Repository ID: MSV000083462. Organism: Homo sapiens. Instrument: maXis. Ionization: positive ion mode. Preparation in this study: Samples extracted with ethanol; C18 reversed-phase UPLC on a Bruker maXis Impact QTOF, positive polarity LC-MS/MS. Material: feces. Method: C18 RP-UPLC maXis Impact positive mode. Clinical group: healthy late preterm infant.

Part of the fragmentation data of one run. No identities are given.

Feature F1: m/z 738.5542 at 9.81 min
# large [> 30 %]
738.5544
# medium [5–30 %]
735.5120, 736.0125
# small [≤ 5 %]
184.0754, 736.5224, 736.4378, 736.9305, 133.0895, 737.0078, 421.2433

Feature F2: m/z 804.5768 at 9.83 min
# large [> 30 %]
117.0924, 447.2952, 175.1344, 505.3372, 389.2533, 563.3790, 621.4235, 679.4659, 115.0762, 233.1768, 186.1259, 737.5070, 157.1232, 157.1059
# medium [5–30 %]
99.0818, 795.5486, 622.4240, 313.1991, 331.2113, 445.2780, 738.5086, 448.3007, 680.4702, 506.3379, 390.2556, 503.3215, 564.3867, 108.0870, 561.3646, 796.5557, 215.1460, 387.2390, 291.2169, 371.2423, 677.4522, 619.4068

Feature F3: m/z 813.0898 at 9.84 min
# large [> 30 %]
505.3371, 117.0921, 563.3798, 447.2943, 389.2531, 621.4222, 679.4652, 175.1340, 233.1769, 737.5073, 186.1263, 795.5473, 215.1491, 157.1220, 157.1066, 115.0766, 622.4252
# medium [5–30 %]
244.1674, 564.3840, 331.2130, 506.3405, 680.4701, 99.0815, 738.5104, 313.2014, 448.2964, 796.5512, 445.2797, 291.2184, 273.1875, 503.3202, 390.2590, 561.3646, 619.4081, 371.2423, 81.0316

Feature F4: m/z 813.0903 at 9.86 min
# large [> 30 %]
505.3381, 447.2947, 563.3814, 389.2537, 175.1343, 117.0922, 679.4645, 621.4233, 737.5085, 186.1257, 157.1048, 233.1763, 795.5510, 680.4680, 115.0762, 157.1219, 564.3830, 331.2126
# medium [5–30 %]
738.5081, 796.5535, 215.1465, 313.2012, 506.3415, 622.4250, 99.0824, 448.2978, 244.1671, 273.1885, 291.2155, 677.4460, 387.2357, 371.2410, 561.3660, 445.2795, 619.4063, 390.2537

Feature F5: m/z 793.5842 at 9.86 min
# large [> 30 %]
117.0920, 175.1340, 108.0873, 115.0768, 157.1237, 233.1762, 137.1085, 87.0456
# medium [5–30 %]
99.0817, 166.1285, 367.2720, 176.1368, 291.2178, 309.2317, 425.3130, 159.1395, 204.1558, 215.1671, 251.1879
# small [≤ 5 %]
483.3555, 97.0655, 118.0944, 195.1504, 101.0974, 116.0807, 177.1208, 349.2566, 173.1102, 100.0847, 331.2119, 417.2484, 447.2958, 541.3964, 133.0873, 231.1612, 234.1836

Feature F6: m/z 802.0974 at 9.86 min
# large [> 30 %]
117.0924, 505.3377, 175.1343, 389.2527, 447.2950, 563.3793, 621.4203, 115.0767, 679.4650, 233.1769, 737.5085, 800.5439, 157.1231, 157.1056, 186.1257, 795.5504
# medium [5–30 %]
99.0817, 331.2106, 445.2809, 503.3231, 448.2999, 313.2017, 680.4736, 622.4285, 561.3629, 738.5132, 619.4059, 291.2209, 87.0457, 564.3831, 506.3426, 387.2365, 108.0879, 371.2437, 390.2603, 796.5579

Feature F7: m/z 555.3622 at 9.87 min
# large [> 30 %]
264.2704
# medium [5–30 %]
282.2796, 265.2738, 174.0735, 252.2703, 249.0656, 552.0457, 209.0347, 447.2941, 203.0940, 307.1067, 305.0891, 280.2643, 536.5079, 247.0487, 251.0611, 505.3364, 175.0726, 481.2328, 207.0169, 365.1504, 423.1897, 283.2838
# small [≤ 5 %]
552.3753, 250.2540, 539.2769, 518.4969, 553.2906, 233.1132, 250.0684, 488.4878, 425.1874, 154.0584, 155.0789, 347.1364, 503.3305

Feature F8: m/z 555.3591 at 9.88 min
# large [> 30 %]
264.2701
# medium [5–30 %]
282.2809, 265.2733, 252.2702, 174.0731, 283.2844, 307.1061, 552.0455
# small [≤ 5 %]
536.5063, 203.0938, 249.0628, 209.0324, 505.3322, 447.2970, 250.2542, 247.0484, 305.0900, 232.1159, 552.3896, 488.4829, 251.0615, 389.2559, 481.2349, 365.1342, 537.5085, 253.2717, 518.4932, 191.0225, 207.0177, 423.1940, 298.2756, 367.1395, 280.2630, 254.2498, 489.4901, 539.2748

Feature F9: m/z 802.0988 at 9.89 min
# large [> 30 %]
800.5441, 117.0918, 447.2953, 505.3371, 175.1349, 563.3792, 389.2533, 621.4227, 115.0766, 679.4654, 737.5038, 233.1768, 157.1236, 186.1252
# medium [5–30 %]
795.5468, 99.0815, 157.1066, 445.2790, 313.2020, 503.3217, 387.2370, 564.3854, 331.2117, 622.4260, 87.0458, 506.3404, 448.2989, 619.4091, 677.4471, 738.5114, 680.4665, 561.3637, 81.0324, 371.2434, 390.2560, 796.5534

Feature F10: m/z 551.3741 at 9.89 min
# large [> 30 %]
264.2701, 551.3737
# medium [5–30 %]
282.2805, 252.2708, 265.2739, 249.0633, 174.0742, 247.0489, 232.1162, 203.0939, 209.0334, 536.5105
# small [≤ 5 %]
175.0725, 207.0170, 283.2888, 447.2943, 505.3363, 250.2543, 233.1148, 251.0560, 155.0797, 539.2731, 365.1469, 389.2578, 488.4894, 549.3760, 390.2599, 154.0589, 307.1100, 253.2747, 290.1575, 518.4927, 549.4190, 423.1958, 191.0216, 438.2915

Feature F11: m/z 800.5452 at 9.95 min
# large [> 30 %]
800.5441
# medium [5–30 %]
117.0927, 389.2538, 175.1341, 115.0765, 505.3384, 157.1239, 679.4640, 447.2983, 621.4227, 87.0455, 563.3824, 737.5049, 233.1763, 795.5508
# small [≤ 5 %]
186.1249, 777.5410, 387.2427, 313.1993, 99.0819, 445.2830, 417.2466, 200.1223, 680.4697, 619.4067, 331.2123, 503.3210, 564.3854, 506.3400, 475.2931, 203.1298, 796.5533, 622.4207, 390.2546, 533.3299, 81.0312

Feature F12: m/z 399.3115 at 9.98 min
# large [> 30 %]
399.3104
# medium [5–30 %]
396.4563, 264.2690, 115.9650, 135.9694, 236.9859
# small [≤ 5 %]
397.4598, 97.0293

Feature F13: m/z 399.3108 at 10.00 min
# large [> 30 %]
399.3112
# medium [5–30 %]
150.0926, 396.4533, 115.9648
# small [≤ 5 %]
133.1015, 97.0271, 397.3049

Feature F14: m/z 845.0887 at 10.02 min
# large [> 30 %]
845.0900
# medium [5–30 %]
843.5821, 563.3804, 621.4207, 679.4650
# small [≤ 5 %]
117.0915, 505.3384, 447.2939, 389.2539, 175.1355, 737.5075, 186.1257, 795.5535, 215.1487, 157.1068, 99.0818, 331.2145, 622.4288, 738.5143, 448.2983, 506.3401, 244.1687, 233.1756, 564.3793, 680.4658, 115.0767, 561.3660, 796.5516, 273.1852, 503.3147, 313.1998, 842.5952, 206.1414, 390.2550, 445.2852, 371.2445

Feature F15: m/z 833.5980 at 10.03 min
# large [> 30 %]
117.0921, 447.2956, 175.1344, 621.4210, 389.2550, 679.4626, 505.3370, 563.3788, 115.0761, 737.5075, 157.1235, 233.1750, 795.5544, 186.1246
# medium [5–30 %]
796.5575, 331.2091, 99.0814, 157.1057, 680.4645, 564.3828, 313.1998, 738.5101, 561.3622, 448.2991, 387.2385, 445.2801, 503.3234, 622.4326, 81.0324, 506.3412, 371.2395, 291.2182, 793.5272, 619.4056, 735.4928, 390.2552

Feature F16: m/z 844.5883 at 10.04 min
# large [> 30 %]
844.5894
# medium [5–30 %]
447.2949, 621.4216
# small [≤ 5 %]
505.3365, 117.0923, 679.4634, 389.2542, 563.3776, 175.1347, 737.5085, 186.1247, 795.5491, 157.1058, 115.0770, 215.1470, 157.1226, 233.1749, 622.4266, 680.4663, 244.1686, 738.5070, 331.2143, 506.3374, 99.0804, 448.2978, 796.5549, 564.3810, 313.2017, 445.2821, 561.3694, 273.1884, 387.2380, 371.2417, 429.2852, 87.0448, 503.3241

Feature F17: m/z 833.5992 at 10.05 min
# large [> 30 %]
117.0916, 175.1342, 389.2527, 447.2958, 563.3795, 505.3377, 621.4230, 679.4630, 115.0768, 157.1222, 233.1770, 737.5085, 99.0816, 157.1067, 795.5479
# medium [5–30 %]
186.1251, 331.2094, 448.2984, 445.2800, 622.4250, 830.0742, 506.3387, 564.3867, 680.4666, 738.5120, 313.2017, 503.3249, 619.4082, 371.2431, 677.4494, 390.2574, 108.0858, 796.5461, 291.2215, 81.0332, 561.3638

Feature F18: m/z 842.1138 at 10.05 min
# large [> 30 %]
117.0918, 447.2950, 563.3813, 621.4214, 679.4656, 175.1346, 505.3394, 186.1255, 389.2520, 737.5048, 233.1758, 215.1474, 157.1051, 795.5468, 157.1215, 331.2143, 115.0767, 738.5108, 99.0810, 622.4289
# medium [5–30 %]
506.3398, 244.1689, 680.4650, 564.3832, 796.5555, 273.1923, 313.1987, 445.2758, 448.2988, 87.0454, 371.2430, 81.0330, 677.4483, 387.2399, 842.1102, 291.2237

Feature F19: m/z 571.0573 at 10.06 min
# large [> 30 %]
571.0571
# medium [5–30 %]
174.0732, 249.0643, 203.0947, 447.2967, 232.1153, 505.3383, 365.1437, 307.1044, 563.3766
# small [≤ 5 %]
209.0303, 247.0468, 204.0921, 569.5015, 568.4954, 155.0792, 175.0733, 550.4921, 305.0897, 99.0821, 389.2579, 423.1901, 481.2336, 251.0607, 117.0934, 337.1115, 313.1993, 569.3155, 138.0923, 261.1335, 539.2761, 183.0781, 156.1012

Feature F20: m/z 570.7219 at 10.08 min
# large [> 30 %]
570.7227
# medium [5–30 %]
249.0641, 174.0728, 447.2953, 203.0927, 389.2519, 232.1138, 307.1092
# small [≤ 5 %]
505.3385, 568.5021, 563.3766, 204.0932, 365.1547, 251.0616, 209.0333, 261.1368, 207.0164, 423.1911, 247.0503, 278.2865, 156.1035, 539.2760, 541.2651, 264.2703, 371.2420, 117.0923, 160.9862, 305.0909, 138.0907, 313.2023, 115.0752, 154.0574, 156.0784, 481.2353, 347.1340

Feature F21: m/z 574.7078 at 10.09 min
# large [> 30 %]
571.3927, 249.0626, 174.0737, 571.7266, 563.3796
# medium [5–30 %]
365.1450, 307.1032, 505.3396, 423.1872, 232.1155, 247.0504, 447.2965, 209.0320, 571.0596, 203.0935, 337.1089, 539.2751, 389.2549, 211.0288, 572.0599, 251.0607, 175.0713, 481.2340, 564.3785, 207.0178, 305.0945, 261.1394, 347.1402, 155.0817, 570.7231, 99.0816, 309.1044, 261.1099, 289.0949, 233.1095, 189.0094

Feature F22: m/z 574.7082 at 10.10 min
# large [> 30 %]
571.3907, 571.7235, 249.0632, 174.0729, 209.0331, 505.3353, 365.1466, 307.1050
# medium [5–30 %]
563.3770, 247.0499, 571.0571, 572.0579, 203.0930, 251.0631, 423.1927, 204.0915, 337.1064, 481.2323, 309.0998, 305.0914, 539.2744, 232.1167, 207.0149, 175.0736, 425.1842, 447.2933, 155.0787, 363.1334, 389.2546, 261.1124, 183.0781, 573.1776, 564.3823, 191.0235, 347.1387, 175.1341

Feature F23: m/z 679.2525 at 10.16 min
# large [> 30 %]
365.1379, 337.1060
# medium [5–30 %]
366.1409, 338.1104
# small [≤ 5 %]
367.1468, 677.4900, 676.4871, 677.4528

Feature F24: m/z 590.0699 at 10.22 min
# large [> 30 %]
590.0695
# medium [5–30 %]
174.0740, 447.2936, 249.0666
# small [≤ 5 %]
505.3315, 203.0947, 389.2493, 365.1482, 371.2424, 204.0950, 209.0334, 232.1150, 563.3794, 155.0806, 117.0921, 380.2518, 264.2706, 261.1360, 307.1060, 175.0734, 305.0898, 303.1930, 233.1134, 503.3218, 539.2731, 313.1950, 154.0589, 115.0761, 467.3105, 175.1344, 481.2286, 587.5490, 445.2746

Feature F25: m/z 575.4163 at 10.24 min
# large [> 30 %]
575.4202, 117.0917, 108.0861, 389.2538, 175.1348, 87.0458, 157.1236
# medium [5–30 %]
99.0819, 447.2958, 233.1759, 505.3404, 115.0770, 563.3718, 137.1077, 331.2115, 166.1312, 445.2838, 313.2024, 387.2346, 255.1583, 337.1060, 561.3644, 573.3456, 503.3277, 564.3846, 573.1769, 390.2587, 506.3478, 429.2850, 59.0525, 261.1086, 261.1514, 203.0941, 215.1660, 487.3298, 573.4416

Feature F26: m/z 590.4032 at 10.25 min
# large [> 30 %]
590.4055
# medium [5–30 %]
447.2934
# small [≤ 5 %]
249.0654, 563.3792, 505.3372, 247.0494, 389.2533, 174.0751, 117.0932, 233.1163, 204.0915, 209.0318, 232.1115, 175.0699, 155.0818, 307.1076, 203.0935, 438.2916, 380.2511, 481.2307, 365.1465, 313.1976, 261.1361, 409.2733, 99.0807, 467.3143, 539.2756, 331.2079, 496.3365, 309.1052, 367.1408

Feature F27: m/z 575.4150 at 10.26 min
# large [> 30 %]
575.4152, 117.0918, 108.0866, 389.2520, 505.3340, 157.1235, 175.1342, 115.0765, 87.0453, 447.2950, 99.0809, 233.1744
# medium [5–30 %]
563.3837, 137.1079, 313.1995, 445.2809, 429.2856, 166.1281, 371.2407, 487.3249, 81.0316, 503.3227, 337.1071, 561.3639, 573.4060, 331.2061, 291.2180, 195.1525, 261.1092, 506.3373, 186.1263, 448.2936, 97.0676, 313.2350, 390.2597, 101.0584

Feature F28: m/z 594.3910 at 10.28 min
# large [> 30 %]
591.0740, 590.7402, 249.0650, 174.0732, 591.4063, 563.3783, 365.1497, 247.0476, 307.1060, 423.1898, 203.0941, 505.3386
# medium [5–30 %]
209.0336, 204.0923, 175.0712, 447.2917, 481.2327, 251.0581, 539.2775, 233.1124, 232.1185, 389.2553, 309.1009, 261.1351, 305.0879, 367.1461, 207.0170, 363.1297, 591.7403, 483.2297, 99.0807, 155.0794, 289.0975, 191.0225, 231.0509, 347.1357

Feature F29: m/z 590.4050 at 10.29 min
# large [> 30 %]
590.4044
# medium [5–30 %]
174.0734
# small [≤ 5 %]
447.2954, 505.3401, 249.0647, 389.2545, 563.3826, 307.1060, 232.1168, 203.0958, 365.1479, 175.0700, 204.0909, 209.0323, 247.0480, 525.3526, 155.0783, 409.2700, 438.2925, 481.2343, 261.1359, 423.1883, 117.0923, 115.0767, 331.2105, 539.2760, 183.0782, 233.1160, 467.3138, 467.8139, 506.3412, 380.2473

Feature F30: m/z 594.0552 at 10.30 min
# large [> 30 %]
590.7388, 591.0727, 590.4020
# medium [5–30 %]
591.4073, 174.0741, 249.0641, 209.0326, 307.1033, 203.0936, 563.3790, 505.3375, 423.1923, 365.1494, 247.0483, 232.1159, 447.2936, 481.2339, 389.2567, 204.0923, 251.0636, 207.0166, 175.0713, 305.0940, 233.1138, 261.1358, 590.0657, 539.2728
# small [≤ 5 %]
191.0216, 367.1384, 99.0829, 289.0959, 363.1279, 541.2673, 347.1383, 309.1061, 155.0804

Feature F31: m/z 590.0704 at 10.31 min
# large [> 30 %]
590.0702
# medium [5–30 %]
174.0733, 447.2959, 249.0635, 389.2532, 505.3360
# small [≤ 5 %]
232.1154, 203.0951, 563.3795, 261.1360, 365.1454, 438.2908, 307.1047, 247.0478, 209.0339, 155.0805, 313.2023, 117.0906, 251.0571, 233.1120, 331.2134, 207.0190, 539.2740, 409.2729, 481.2357, 380.2516, 99.0814, 423.1945, 204.0941, 496.3359, 371.2419, 467.3179, 390.2621, 175.0713, 309.1028

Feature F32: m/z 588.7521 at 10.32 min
# large [> 30 %]
232.1162, 174.0735, 505.3391, 203.0944, 447.2964, 389.2518, 563.3776, 249.0627, 467.3103, 117.0924, 204.0933, 307.1075, 558.0172, 155.0812, 175.0710, 261.1381, 233.1130, 423.1934, 209.0324, 175.1337, 438.2893, 380.2442, 429.2815, 251.0615
# medium [5–30 %]
409.2709, 247.0493, 365.1465, 481.2315, 539.2779, 99.0801, 586.0446

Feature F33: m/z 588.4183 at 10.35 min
# large [> 30 %]
264.2702
# medium [5–30 %]
447.2951, 203.0927, 232.1150, 558.0181, 265.2732, 249.0633, 174.0728, 261.1379, 155.0798, 282.2810, 505.3401, 389.2550, 563.3754, 586.0461, 438.2858, 333.2013, 117.0930, 175.1365, 496.3252, 290.1571, 251.0584, 467.3123, 331.2109, 204.0869, 115.0763, 301.1748, 568.5105, 252.2695, 481.2296, 539.2761, 564.3825, 307.1021, 409.2630, 559.0205

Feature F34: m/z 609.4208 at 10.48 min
# large [> 30 %]
609.4183
# medium [5–30 %]
174.0732, 232.1166, 155.0827
# small [≤ 5 %]
290.1613, 291.1623, 249.0648, 390.2586, 329.1817, 203.0935

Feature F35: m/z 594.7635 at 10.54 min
# large [> 30 %]
117.0927, 108.0870, 157.1229, 447.2953, 175.1333, 87.0451, 505.3375, 137.1077, 389.2536, 115.0761, 563.3746
# medium [5–30 %]
233.1769, 99.0823, 166.1284, 186.1248, 79.0670, 448.2976, 331.2083, 429.2832, 195.1488, 291.2166, 176.1374, 390.2610, 371.2436, 387.2334, 506.3402, 313.1988, 159.1402, 118.0959, 215.1387, 255.1567, 173.1204, 273.1680, 244.1675, 487.3304, 101.0974

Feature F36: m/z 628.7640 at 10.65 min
# large [> 30 %]
628.7635
# medium [5–30 %]
174.0739, 447.2946, 389.2521, 505.3382, 261.1360, 621.4255
# small [≤ 5 %]
563.3742, 117.0916, 232.1157, 409.2708, 115.0753, 525.3558, 438.2911, 233.1162, 175.1337, 467.3131, 155.0798, 203.0900, 247.0478, 445.2781, 249.0639, 503.3176, 307.1082, 99.0813, 365.1492, 506.3316, 496.3351, 371.2396, 597.3228, 251.0591, 619.4154, 539.2734, 204.0939, 317.1710, 387.2355

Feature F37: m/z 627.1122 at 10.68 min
# large [> 30 %]
624.0383
# medium [5–30 %]
625.0380, 447.2963, 563.3786, 232.1155, 174.0744, 203.0946, 505.3360, 438.2906, 317.1719, 261.1348, 117.0919, 542.0140, 621.4260, 389.2530, 623.0315, 155.0780, 409.2673, 249.0682, 157.1241
# small [≤ 5 %]
204.0919, 467.8144, 175.0707, 247.0502, 541.0111, 496.3416, 380.2501, 99.0808, 313.1994, 175.1338, 445.2732, 525.3417, 539.2705, 622.4213

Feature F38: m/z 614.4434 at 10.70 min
# large [> 30 %]
117.0919, 108.0871, 175.1334, 137.1086, 87.0452, 115.0759, 447.2927, 157.1235, 99.0811, 233.1766, 505.3368, 389.2526, 166.1296, 563.3781
# medium [5–30 %]
331.2120, 371.2464, 313.1991, 387.2340, 79.0672, 445.2720, 448.2934, 186.1246, 101.0972, 390.2519, 503.3263, 195.1509, 487.3243, 564.3852, 173.1182, 291.2177, 81.0329, 429.2787, 157.0973, 203.0940, 273.1744, 611.3504

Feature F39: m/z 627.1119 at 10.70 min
# large [> 30 %]
624.0364
# medium [5–30 %]
203.0933, 232.1142, 447.2963, 409.2682, 563.3753, 389.2522, 505.3386, 625.0365, 174.0738, 621.4189, 155.0800, 204.0926, 261.1363, 438.2883, 467.3140, 623.0315, 117.0914, 175.1340, 249.0655, 313.1984, 380.2460, 525.3587, 467.8153, 99.0824, 597.3164, 233.1763, 542.0104, 438.7910
# small [≤ 5 %]
175.0701, 380.7526, 448.2993, 503.3199, 622.4263, 496.8329, 215.1453

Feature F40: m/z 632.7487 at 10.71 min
# large [> 30 %]
629.4336, 629.7666, 629.1015
# medium [5–30 %]
630.1013, 621.4203, 174.0732, 232.1150, 249.0631, 203.0942, 307.1042, 505.3377, 423.1895, 365.1464, 247.0477, 563.3807, 481.2298, 209.0323, 539.2762, 261.1341, 630.4372, 305.0922, 251.0603, 628.7642, 597.3119, 389.2531
# small [≤ 5 %]
175.0697, 447.2942, 211.0240, 309.1020, 425.1885, 204.0928, 99.0824, 117.0931, 115.0773, 483.2311, 599.3104
